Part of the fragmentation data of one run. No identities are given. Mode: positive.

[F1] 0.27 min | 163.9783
{"peakList": [[104.044, 0.12], [138.978, 0.04], [162.114, 0.04], [163.979, 1.00]]}

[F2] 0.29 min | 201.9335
{"peakList": [[76.040, 0.09], [85.030, 0.13], [88.089, 0.06], [126.926, 0.07], [140.912, 0.06], [145.052, 0.11], [158.131, 0.06], [186.074, 0.06], [193.946, 0.07], [201.934, 1.00]]}

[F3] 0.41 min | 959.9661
{"peakList": [[156.079, 0.03], [186.958, 0.03], [467.528, 0.03], [564.785, 0.03], [709.447, 0.03], [771.147, 0.05], [922.020, 0.09], [943.480, 0.03], [957.985, 0.16], [959.964, 1.00]]}

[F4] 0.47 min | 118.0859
{"peakList": [[117.088, 0.06], [118.087, 1.00], [118.122, 0.13]]}

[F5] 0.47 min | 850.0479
{"peakList": [[159.028, 0.05], [317.937, 0.04], [543.960, 0.05], [655.976, 0.06], [693.971, 0.05], [808.002, 1.00], [809.007, 0.23], [850.046, 0.27]]}

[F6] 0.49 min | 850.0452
{"peakList": [[369.078, 0.05], [431.958, 0.06], [543.964, 0.06], [655.965, 0.05], [675.983, 0.13], [807.915, 0.07], [808.001, 1.00], [809.010, 0.28], [810.008, 0.06], [850.046, 0.48]]}

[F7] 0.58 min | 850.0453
{"peakList": [[319.929, 0.07], [561.980, 0.04], [563.976, 0.06], [564.966, 0.05], [583.977, 0.05], [675.991, 0.10], [808.005, 1.00], [809.002, 0.24], [850.046, 0.58]]}

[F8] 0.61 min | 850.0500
{"peakList": [[245.939, 0.06], [322.929, 0.04], [431.948, 0.06], [584.978, 0.05], [675.933, 0.05], [675.972, 0.08], [807.998, 1.00], [809.005, 0.11], [850.050, 0.26]]}

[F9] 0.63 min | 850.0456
{"peakList": [[544.956, 0.06], [563.950, 0.11], [583.980, 0.08], [655.951, 0.06], [675.967, 0.07], [807.829, 0.06], [807.997, 1.00], [809.003, 0.24], [810.008, 0.09], [850.035, 0.40]]}

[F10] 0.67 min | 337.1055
{"peakList": [[90.879, 0.11], [130.981, 0.12], [143.089, 0.11], [158.997, 0.12], [188.921, 0.11], [231.113, 0.09], [240.774, 0.09], [276.962, 0.10], [333.151, 0.10], [337.103, 1.00]]}

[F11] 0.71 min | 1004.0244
{"peakList": [[159.031, 0.07], [195.094, 0.06], [398.025, 0.07], [451.851, 0.06], [487.468, 0.07], [519.496, 0.08], [696.981, 0.09], [922.032, 0.09], [943.989, 1.00], [945.010, 0.17]]}

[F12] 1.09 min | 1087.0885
{"peakList": [[166.059, 0.04], [166.087, 0.14], [170.075, 0.10], [880.858, 0.05], [922.009, 1.00], [923.021, 0.19]]}

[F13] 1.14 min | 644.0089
{"peakList": [[263.967, 0.11], [324.007, 0.13], [348.838, 0.08], [385.971, 0.10], [444.167, 0.05], [447.768, 0.08], [492.083, 0.08], [599.946, 0.12], [609.213, 0.06], [644.008, 1.00]]}

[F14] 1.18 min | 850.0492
{"peakList": [[319.934, 0.07], [451.983, 0.04], [471.964, 0.05], [563.971, 0.08], [675.979, 0.11], [807.892, 0.06], [808.002, 1.00], [809.002, 0.24], [850.049, 0.49]]}

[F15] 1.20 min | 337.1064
{"peakList": [[113.061, 0.12], [133.102, 0.10], [149.033, 0.09], [263.954, 0.13], [290.901, 0.12], [311.190, 0.12], [319.900, 0.10], [335.194, 0.12], [335.240, 0.10], [337.106, 1.00]]}

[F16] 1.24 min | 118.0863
{"peakList": [[74.956, 0.04], [100.076, 0.07], [118.087, 1.00]]}

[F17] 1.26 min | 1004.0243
{"peakList": [[493.121, 0.15], [657.953, 0.11], [682.180, 0.13], [821.853, 0.17], [921.999, 0.11], [943.838, 0.13], [943.992, 1.00], [944.750, 0.12], [944.997, 0.47], [946.002, 0.17]]}

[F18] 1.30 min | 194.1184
{"peakList": [[120.980, 0.16], [135.045, 0.30], [148.988, 0.12], [149.117, 0.12], [155.120, 0.11], [164.086, 0.12], [164.979, 0.19], [184.970, 0.12], [188.050, 0.17], [194.119, 1.00]]}

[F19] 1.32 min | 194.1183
{"peakList": [[84.959, 0.22], [121.000, 0.09], [130.970, 0.13], [135.044, 0.33], [136.949, 0.05], [152.967, 0.05], [170.969, 0.09], [172.992, 0.06], [177.004, 0.07], [194.120, 1.00]]}

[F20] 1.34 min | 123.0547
{"peakList": [[78.831, 0.08], [96.043, 0.07], [123.057, 1.00]]}

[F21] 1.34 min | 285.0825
{"peakList": [[85.026, 0.09], [85.067, 0.09], [97.029, 0.09], [153.039, 1.00], [153.997, 0.09], [154.043, 0.15], [246.998, 0.12], [250.084, 0.09], [261.250, 0.08], [283.271, 0.09]]}

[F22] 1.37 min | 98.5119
{"peakList": [[86.507, 0.20], [87.004, 0.09], [88.719, 0.20], [96.506, 0.14], [96.528, 0.15], [98.513, 1.00]]}

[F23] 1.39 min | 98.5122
{"peakList": [[77.997, 0.35], [87.005, 1.00], [90.942, 0.14]]}

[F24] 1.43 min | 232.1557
{"peakList": [[85.028, 0.23], [86.096, 0.09], [117.969, 0.06], [144.099, 0.11], [189.108, 0.08], [191.945, 0.06], [193.036, 0.06], [207.977, 0.07], [208.061, 0.06], [232.155, 1.00]]}

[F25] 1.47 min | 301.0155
{"peakList": [[170.075, 0.06], [185.081, 0.14], [186.057, 0.06], [186.090, 0.45], [187.090, 0.07], [221.058, 1.00], [222.061, 0.11], [223.055, 0.24], [252.007, 0.06], [301.015, 0.40]]}

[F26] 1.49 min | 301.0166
{"peakList": [[84.045, 0.18], [121.064, 0.14], [175.035, 0.14], [185.079, 0.23], [186.090, 0.62], [203.106, 0.14], [221.057, 1.00], [223.059, 0.38], [271.160, 0.15], [299.154, 0.22]]}

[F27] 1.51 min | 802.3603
{"peakList": [[86.094, 0.12], [185.095, 0.13], [226.084, 0.08], [244.117, 0.07], [339.200, 0.09], [454.233, 0.08], [459.185, 0.15], [477.184, 0.08], [568.264, 0.08], [802.360, 1.00]]}

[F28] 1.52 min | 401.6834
{"peakList": [[86.099, 0.24], [134.044, 1.00], [185.094, 0.45], [196.056, 0.49], [235.094, 0.46], [321.164, 0.39], [326.159, 0.24], [335.664, 0.24], [392.678, 0.83], [393.170, 0.43]]}

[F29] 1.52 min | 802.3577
{"peakList": [[183.153, 0.11], [185.092, 0.17], [196.064, 0.19], [213.088, 0.32], [298.186, 0.15], [326.168, 0.21], [454.228, 0.19], [460.168, 0.11], [477.192, 0.16], [802.357, 1.00]]}

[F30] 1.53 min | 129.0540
{"peakList": [[83.049, 0.05], [87.043, 0.12], [88.951, 0.12], [101.058, 0.19], [102.970, 0.14], [114.972, 0.18], [129.054, 1.00]]}

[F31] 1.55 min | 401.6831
{"peakList": [[134.042, 0.35], [183.149, 0.28], [213.088, 0.38], [312.163, 0.29], [321.162, 0.30], [383.668, 0.25], [392.678, 1.00], [393.174, 0.68], [393.666, 0.27], [399.232, 0.23]]}

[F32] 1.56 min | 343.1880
{"peakList": [[120.079, 0.11], [129.101, 0.10], [130.066, 0.35], [136.021, 0.09], [136.069, 0.09], [155.084, 0.29], [163.079, 0.10], [284.139, 0.34], [327.168, 0.15], [343.188, 1.00]]}

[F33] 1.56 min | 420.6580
{"peakList": [[84.043, 0.16], [99.058, 0.09], [102.055, 0.09], [152.058, 0.09], [253.086, 0.13], [300.324, 0.09], [374.133, 0.09], [407.413, 0.14], [412.139, 0.10], [420.655, 1.00]]}

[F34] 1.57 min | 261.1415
{"peakList": [[84.043, 0.08], [86.095, 0.10], [120.078, 0.04], [130.052, 0.05], [132.101, 0.22], [160.065, 0.03], [198.117, 0.05], [218.161, 0.04], [244.119, 0.07], [261.139, 1.00]]}

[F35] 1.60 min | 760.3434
{"peakList": [[129.100, 0.12], [182.098, 0.05], [185.093, 0.17], [242.157, 0.06], [310.122, 0.07], [326.177, 0.07], [459.220, 0.07], [589.250, 0.06], [608.313, 0.05], [760.341, 1.00]]}

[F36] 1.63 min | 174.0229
{"peakList": [[80.992, 0.08], [86.006, 0.35], [117.075, 0.11], [128.013, 0.13], [132.010, 0.08], [149.015, 0.10], [149.989, 0.09], [150.019, 0.29], [152.939, 0.09], [174.023, 1.00]]}

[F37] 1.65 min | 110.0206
{"peakList": [[86.983, 0.09], [87.005, 1.00], [88.021, 0.09], [95.012, 0.10], [96.012, 0.42], [96.099, 0.05], [99.016, 0.11], [105.012, 0.22], [108.016, 0.23]]}

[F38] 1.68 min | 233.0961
{"peakList": [[113.038, 0.07], [130.071, 0.21], [130.088, 0.18], [131.973, 0.03], [162.967, 0.03], [167.025, 0.04], [183.009, 0.03], [186.151, 0.06], [216.075, 0.06], [233.094, 1.00]]}

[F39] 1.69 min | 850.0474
{"peakList": [[317.941, 0.05], [319.937, 0.05], [359.941, 0.09], [549.076, 0.05], [675.981, 0.11], [696.003, 0.06], [807.997, 1.00], [809.006, 0.32], [810.008, 0.08], [850.042, 0.29]]}

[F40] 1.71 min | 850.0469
{"peakList": [[201.987, 0.05], [431.956, 0.05], [524.992, 0.05], [563.948, 0.05], [655.993, 0.08], [675.974, 0.10], [807.924, 0.08], [808.005, 1.00], [808.999, 0.10], [850.052, 0.37]]}

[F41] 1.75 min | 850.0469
{"peakList": [[236.962, 0.05], [563.963, 0.05], [583.955, 0.09], [675.924, 0.06], [675.975, 0.14], [702.550, 0.05], [807.917, 0.08], [808.006, 1.00], [809.000, 0.12], [850.048, 0.37]]}

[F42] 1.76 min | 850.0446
{"peakList": [[165.905, 0.04], [523.956, 0.04], [563.962, 0.08], [655.970, 0.05], [675.981, 0.06], [753.940, 0.05], [808.002, 1.00], [809.004, 0.15], [810.007, 0.05], [850.048, 0.31]]}

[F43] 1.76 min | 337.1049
{"peakList": [[143.028, 0.25], [148.078, 0.47], [174.080, 0.11], [189.032, 0.32], [190.033, 0.62], [191.032, 0.15], [203.051, 0.13], [218.066, 0.12], [296.725, 0.13], [337.106, 1.00]]}

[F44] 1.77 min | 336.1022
{"peakList": [[148.070, 0.20], [174.083, 0.21], [189.031, 0.28], [190.036, 0.45], [191.035, 0.19], [203.052, 0.26], [239.048, 0.19], [332.172, 0.18], [334.057, 0.20], [336.098, 1.00]]}

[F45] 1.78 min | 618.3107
{"peakList": [[140.072, 0.58], [222.130, 0.70], [244.095, 1.00], [247.936, 0.80], [315.137, 0.93], [393.965, 0.68], [414.196, 0.70], [455.994, 0.68], [521.271, 0.68], [540.012, 0.66]]}

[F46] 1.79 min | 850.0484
{"peakList": [[248.924, 0.05], [655.965, 0.05], [675.981, 0.15], [694.010, 0.05], [804.648, 0.04], [807.999, 1.00], [808.996, 0.12], [850.046, 0.36]]}

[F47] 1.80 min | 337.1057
{"peakList": [[99.986, 0.11], [144.017, 0.09], [162.089, 0.09], [174.076, 0.07], [185.094, 0.08], [189.029, 0.10], [281.022, 0.07], [298.690, 0.08], [304.147, 0.07], [337.105, 1.00]]}

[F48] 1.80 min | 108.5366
{"peakList": [[87.005, 0.09], [97.515, 0.21], [98.512, 1.00]]}

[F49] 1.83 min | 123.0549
{"peakList": [[78.032, 0.14], [112.036, 0.07], [113.963, 0.05], [116.968, 0.06], [120.853, 0.04], [123.056, 1.00]]}

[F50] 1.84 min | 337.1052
{"peakList": [[85.027, 0.10], [131.082, 0.13], [162.050, 0.12], [190.039, 0.20], [228.155, 0.12], [269.177, 0.11], [318.968, 0.12], [323.952, 0.14], [335.241, 0.16], [337.103, 1.00]]}

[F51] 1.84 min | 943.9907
{"peakList": [[413.062, 0.16], [434.987, 0.18], [443.000, 0.13], [452.000, 0.13], [765.248, 0.16], [766.187, 0.13], [797.386, 0.14], [823.242, 0.17], [858.746, 0.12], [943.982, 1.00]]}

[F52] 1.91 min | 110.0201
{"peakList": [[77.999, 0.19], [86.008, 0.64], [87.005, 0.90], [88.022, 0.12], [96.008, 1.00], [98.013, 0.23], [99.015, 0.55], [107.018, 0.18]]}

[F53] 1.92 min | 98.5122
{"peakList": [[87.006, 1.00], [90.946, 0.28], [95.011, 0.56]]}

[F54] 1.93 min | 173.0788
{"peakList": [[84.961, 0.20], [102.972, 0.11], [110.094, 0.12], [146.998, 0.12], [149.941, 0.29], [150.015, 0.31], [151.985, 0.10], [155.969, 0.11], [156.064, 0.13], [173.080, 1.00]]}

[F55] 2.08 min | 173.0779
{"peakList": [[97.101, 0.09], [122.021, 0.07], [125.960, 0.09], [125.984, 0.06], [126.994, 0.08], [132.004, 0.24], [149.939, 0.17], [150.012, 0.82], [173.079, 1.00]]}

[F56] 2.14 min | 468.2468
{"peakList": [[86.096, 1.00], [106.049, 0.31], [129.102, 0.51], [223.860, 0.28], [226.159, 0.32], [323.176, 0.29], [331.164, 0.53], [344.689, 0.64], [430.213, 0.31], [468.249, 0.29]]}

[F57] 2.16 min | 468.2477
{"peakList": [[86.097, 1.00], [106.050, 0.43], [120.086, 0.22], [129.104, 0.29], [185.090, 0.20], [226.122, 0.28], [331.161, 0.23], [344.184, 0.34], [415.235, 0.31], [468.246, 0.57]]}

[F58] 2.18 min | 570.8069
{"peakList": [[86.095, 0.11], [102.054, 0.05], [104.055, 0.07], [129.101, 0.47], [226.115, 0.07], [244.132, 0.06], [275.205, 0.09], [344.132, 0.05], [526.515, 0.07], [570.807, 1.00]]}

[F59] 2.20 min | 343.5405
{"peakList": [[120.079, 1.00], [148.058, 0.29], [173.128, 0.65], [185.978, 0.29], [255.143, 0.35], [294.860, 0.58], [295.180, 0.52], [302.993, 0.29], [324.054, 0.27], [330.203, 0.47]]}

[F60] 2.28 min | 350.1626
{"peakList": [[86.096, 0.07], [97.010, 0.06], [132.007, 0.05], [195.081, 0.04], [211.134, 0.06], [212.110, 0.05], [230.075, 0.05], [305.899, 0.06], [331.229, 0.05], [350.164, 1.00]]}

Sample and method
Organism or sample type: Mus musculus
Mass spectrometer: Bruker impact HD (Q-TOF)
Preparation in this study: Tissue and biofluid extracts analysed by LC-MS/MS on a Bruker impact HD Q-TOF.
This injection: time: embryonic day 17.5; treatment: saline (vehicle control); material: maternal small intestine
Data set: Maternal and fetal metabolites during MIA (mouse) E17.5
